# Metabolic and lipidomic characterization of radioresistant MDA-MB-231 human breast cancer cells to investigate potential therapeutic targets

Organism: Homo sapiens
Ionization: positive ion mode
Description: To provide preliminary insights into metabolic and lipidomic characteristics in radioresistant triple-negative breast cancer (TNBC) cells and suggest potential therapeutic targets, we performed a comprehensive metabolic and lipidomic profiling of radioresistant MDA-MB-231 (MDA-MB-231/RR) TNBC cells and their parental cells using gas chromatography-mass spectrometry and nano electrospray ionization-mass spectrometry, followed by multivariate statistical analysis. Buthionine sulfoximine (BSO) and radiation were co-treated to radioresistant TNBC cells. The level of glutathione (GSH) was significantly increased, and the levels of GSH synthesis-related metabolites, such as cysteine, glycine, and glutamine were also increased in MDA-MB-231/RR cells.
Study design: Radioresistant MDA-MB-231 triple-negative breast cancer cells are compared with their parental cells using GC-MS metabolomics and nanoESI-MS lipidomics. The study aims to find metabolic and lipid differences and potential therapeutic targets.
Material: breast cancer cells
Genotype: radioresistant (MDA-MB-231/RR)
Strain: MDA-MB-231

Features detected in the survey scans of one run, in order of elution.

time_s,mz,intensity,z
59,806.6,2.4e4,-
59,1072.3,2.3e4,1
59,822.2,2.0e4,-
59,780.5,1.9e4,-
59,850.3,1.9e4,-
60,790.1,3.0e4,-
60,833.6,2.3e4,-
60,897.9,2.1e4,-
60,688.1,2.0e4,-
60,702.3,1.9e4,-
60,750.0,1.9e4,-
60,763.0,2.2e4,-
60,828.6,2.0e4,-
60,733.7,3.3e4,-
60,690.4,2.4e4,-
60,684.0,2.1e4,-
60,610.3,3.3e4,-
60,685.0,2.2e4,-
60,586.2,2.2e4,-
60,686.0,2.1e4,-
60,707.5,2.0e4,-
60,784.1,2.0e4,-
60,1156.1,1.9e4,-
60,985.4,2.5e4,-
60,1071.5,2.5e4,-
60,843.2,2.3e4,-
60,836.3,2.2e4,-
60,624.2,2.1e4,-
60,672.1,1.9e4,-
60,773.6,2.3e4,-
60,577.4,2.3e4,-
60,676.2,1.8e4,-
60,808.6,3.3e4,-
60,627.0,3.2e4,-
60,1033.9,2.5e4,-
60,796.8,2.3e4,-
60,585.1,3.2e4,-
60,576.5,3.1e4,-
60,593.3,2.8e4,-
60,703.5,2.7e4,-
60,744.4,2.3e4,-
60,835.9,1.9e4,-
61,734.5,3.8e4,-
61,796.6,2.1e4,-
61,790.9,2.0e4,-
61,985.6,3.1e4,1
61,832.2,2.9e4,-
61,812.6,2.4e4,-
61,796.2,2.2e4,-
61,825.7,2.0e4,-
61,719.3,1.9e4,-
61,774.1,1.9e4,-
61,685.1,1.8e4,-
61,532.2,3.3e4,-
61,720.0,2.9e4,-
61,1035.1,2.5e4,-
61,684.2,2.1e4,-
61,1031.2,1.9e4,-
61,782.5,3.4e4,-
61,508.7,2.8e4,-
61,1034.9,2.3e4,-
61,687.1,2.1e4,-
61,791.5,2.0e4,-
61,613.1,1.9e4,-
61,592.1,1.9e4,-
61,692.3,1.8e4,-
61,578.7,3.7e4,-
61,810.7,2.9e4,-
61,796.4,2.4e4,-
61,612.1,2.4e4,-
61,921.1,2.1e4,-
61,986.3,2.0e4,-
61,686.0,2.0e4,-
61,480.6,1.9e4,-
61,522.7,1.9e4,-
61,830.9,1.9e4,-
61,1027.3,1.9e4,-
61,748.5,2.8e4,-
61,783.5,2.8e4,-
61,703.7,2.4e4,-
61,668.1,2.3e4,1
61,735.5,2.0e4,-
61,1033.0,2.0e4,-
61,590.6,1.8e4,-
61,774.7,2.6e4,-
61,744.4,2.1e4,-
61,578.3,3.7e4,-
61,1036.8,2.6e4,-
61,834.7,2.5e4,-
61,1042.5,2.2e4,-
62,804.8,2.5e4,-
62,794.3,2.2e4,-
62,823.1,2.1e4,-
62,773.6,1.9e4,-
62,805.3,3.8e4,-
62,579.5,2.7e4,-
62,987.3,2.1e4,-
62,731.8,1.9e4,-
62,610.1,2.9e4,-
62,798.8,2.7e4,-
62,1042.7,2.1e4,1
62,707.7,1.9e4,-
62,824.0,1.9e4,-
62,894.3,1.8e4,-
62,615.0,2.3e4,-
62,834.3,2.3e4,-
62,504.6,2.2e4,-
62,733.2,2.2e4,-
62,1019.9,1.9e4,-
62,1041.5,1.9e4,-
62,705.3,1.9e4,-
62,591.1,1.8e4,-
62,611.1,3.7e4,-
62,747.7,2.5e4,-
62,564.3,2.3e4,-
62,810.4,2.3e4,-
62,1033.5,2.1e4,1
62,734.0,1.8e4,-
62,1036.4,3.2e4,-
62,820.5,3.2e4,1
62,758.0,2.3e4,-
62,623.4,1.9e4,-
62,704.5,3.4e4,1
62,817.8,3.2e4,-
62,685.2,2.6e4,-
62,774.7,2.6e4,-
62,704.9,2.2e4,-
62,814.5,2.1e4,-
62,794.5,2.0e4,-
62,780.5,1.8e4,-
62,609.0,3.5e4,-
62,1037.0,2.9e4,1
62,596.0,2.5e4,1
62,1033.8,2.1e4,-
62,580.0,2.0e4,-
63,592.9,3.0e4,-
63,843.5,2.6e4,-
63,750.3,2.4e4,-
63,622.9,2.0e4,-
63,638.9,2.0e4,-
63,1044.4,2.0e4,1
63,762.5,3.6e4,-
63,815.0,2.9e4,-
63,790.5,2.7e4,-
63,627.0,2.5e4,-
63,811.7,2.2e4,1
63,607.4,2.0e4,-
63,1054.5,1.9e4,-
63,768.3,3.2e4,1
63,823.2,2.6e4,-
63,537.2,2.0e4,-
63,785.3,3.7e4,-
63,735.5,2.1e4,-
63,627.3,1.9e4,-
63,816.0,3.4e4,-
63,1014.0,3.4e4,-
63,817.5,3.3e4,-
63,485.0,1.9e4,-
63,894.5,1.9e4,-
63,750.4,1.9e4,-
63,813.5,1.8e4,-
63,718.5,3.0e4,-
63,821.2,2.6e4,-
63,808.6,2.5e4,-
63,1039.2,2.0e4,-
63,810.7,2.0e4,-
63,707.4,1.9e4,-
63,1045.0,1.9e4,-
63,817.0,3.4e4,-
63,563.4,3.3e4,-
63,815.4,3.2e4,-
63,814.4,2.1e4,-
63,612.8,1.8e4,-
63,577.8,2.5e4,-
63,777.2,2.3e4,-
63,828.3,2.0e4,-
63,894.6,2.0e4,-
63,508.3,1.8e4,-
64,816.5,2.9e4,-
64,744.6,2.5e4,-
64,792.4,2.4e4,-
64,806.8,2.2e4,-
64,812.4,1.9e4,-
64,817.2,3.7e4,-
64,798.6,3.5e4,1
64,832.0,2.5e4,-
64,850.5,2.1e4,-
64,719.6,2.0e4,-
64,825.5,2.0e4,-
64,734.6,3.7e4,-
64,763.1,2.7e4,-
64,564.1,2.2e4,-
64,832.7,1.8e4,-
64,774.3,2.5e4,-
64,1070.0,2.2e4,-
64,585.8,1.9e4,-
64,1008.9,3.1e4,-
64,508.7,2.8e4,-
64,640.9,2.1e4,-
64,532.3,3.8e4,-
